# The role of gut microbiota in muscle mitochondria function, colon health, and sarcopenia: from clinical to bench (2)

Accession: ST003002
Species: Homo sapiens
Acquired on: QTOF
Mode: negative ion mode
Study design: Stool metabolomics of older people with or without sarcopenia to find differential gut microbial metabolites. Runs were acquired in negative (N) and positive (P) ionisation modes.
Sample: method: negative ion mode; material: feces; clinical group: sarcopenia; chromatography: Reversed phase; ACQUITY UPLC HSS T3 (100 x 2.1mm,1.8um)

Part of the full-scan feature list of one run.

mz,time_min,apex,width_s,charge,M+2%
487.123,3.25,4.0e2,29,-,-
455.028,3.25,2.7e2,5,-,-
135.082,3.26,6.0e2,2,-,-
275.113,3.26,4.9e2,2,-,-
433.113,3.26,3.8e2,2,-,-
158.082,3.26,8.0e2,3,-,-
187.098,3.26,3.8e2,5,-,-
239.057,3.26,2.6e2,4,-,-
292.168,3.27,1.3e3,3,-,-
419.029,3.27,9.6e2,3,-,-
179.071,3.27,7.7e2,4,-,-
417.033,3.27,7.5e2,5,-,-
407.101,3.27,3.7e2,3,-,-
243.081,3.28,1.2e3,3,-,-
357.214,3.28,4.8e2,3,-,-
383.054,3.28,3.9e2,4,-,-
201.889,3.28,3.2e2,7,-,-
253.071,3.29,3.3e2,2,-,-
330.204,3.30,6.9e2,3,-,-
370.161,3.30,3.6e2,3,-,-
209.948,3.30,3.2e2,6,-,-
217.107,3.31,9.4e2,3,-,-
195.933,3.31,3.2e2,9,-,-
288.062,3.32,9.0e2,5,-,-
300.192,3.32,4.6e2,3,-,-
373.093,3.32,4.2e2,6,-,-
207.066,3.34,5.6e2,3,-,-
243.897,3.34,3.1e2,3,-,-
115.077,3.35,6.4e2,3,-,-
215.091,3.35,4.7e2,12,-,-
121.029,3.35,3.2e2,9,-,-
165.913,3.36,4.0e2,14,-,-
177.845,3.36,2.7e2,4,-,-
257.129,3.36,7.7e2,3,-,-
499.253,3.36,6.6e2,6,-,-
345.106,3.37,1.0e3,2,-,-
172.098,3.37,7.4e2,4,-,-
239.129,3.37,6.7e2,3,-,-
242.103,3.37,4.3e2,2,-,-
277.156,3.37,3.8e2,2,-,-
133.066,3.38,6.5e2,2,-,-
223.061,3.38,4.2e2,3,-,-
343.083,3.38,3.6e2,3,-,-
277.072,3.38,3.5e2,3,-,-
221.046,3.39,9.9e2,3,-,-
337.092,3.39,6.9e2,4,-,-
299.149,3.39,4.0e2,2,-,-
555.847,3.40,1.1e3,3,-,-
983.991,3.40,3.0e2,11,-,-
508.998,3.41,1.3e3,3,-,-
496.968,3.41,8.8e2,3,-,-
561.839,3.41,6.3e2,2,-,-
525.862,3.41,3.9e2,2,-,-
383.206,3.41,6.2e2,3,-,-
273.087,3.41,5.9e2,2,-,-
239.092,3.41,4.2e2,4,-,-
319.129,3.41,4.1e2,2,-,-
239.057,3.42,4.9e2,6,-,-
158.847,3.42,3.0e2,5,-,-
131.072,3.43,8.1e2,8,-,-
373.092,3.44,7.5e2,3,-,-
283.096,3.44,5.3e2,3,-,-
345.098,3.44,4.4e2,3,-,-
269.082,3.44,3.4e2,8,-,-
331.118,3.45,1.1e3,3,-,-
955.968,3.45,3.2e2,14,-,-
450.024,3.46,1.1e3,3,-,-
363.154,3.46,4.0e2,2,-,-
501.269,3.46,2.8e2,2,-,-
243.898,3.46,2.7e2,4,-,-
521.110,3.46,2.3e2,4,-,-
448.026,3.46,1.4e3,3,-,-
376.073,3.46,9.2e2,2,-,-
412.050,3.46,8.3e2,3,-,-
414.048,3.46,5.4e2,2,-,-
452.021,3.46,4.1e2,2,-,-
325.093,3.46,3.9e2,4,-,-
384.934,3.46,3.2e2,21,-,-
331.084,3.47,3.0e2,3,-,-
344.123,3.48,3.8e2,2,-,-
203.831,3.48,3.6e2,3,-,-
247.118,3.49,8.8e2,4,-,-
199.097,3.49,3.9e2,20,-,-
172.098,3.50,1.3e3,3,-,-
367.157,3.50,8.1e2,6,-,-
253.119,3.50,4.5e2,4,-,-
224.827,3.50,3.7e2,4,-,-
119.037,3.50,3.7e2,16,-,-
220.846,3.50,3.4e2,6,-,-
345.101,3.50,2.9e2,3,-,-
465.125,3.51,6.6e2,6,-,-
487.112,3.51,4.5e2,8,-,-
288.088,3.51,3.4e2,2,-,-
291.087,3.51,3.3e2,3,-,-
160.813,3.51,3.1e2,4,-,-
369.985,3.52,4.9e2,2,-,-
403.963,3.52,4.7e2,2,-,-
59.015,3.52,4.3e2,37,-,-
225.113,3.52,4.0e2,2,-,-
269.952,3.52,3.6e2,18,-,-
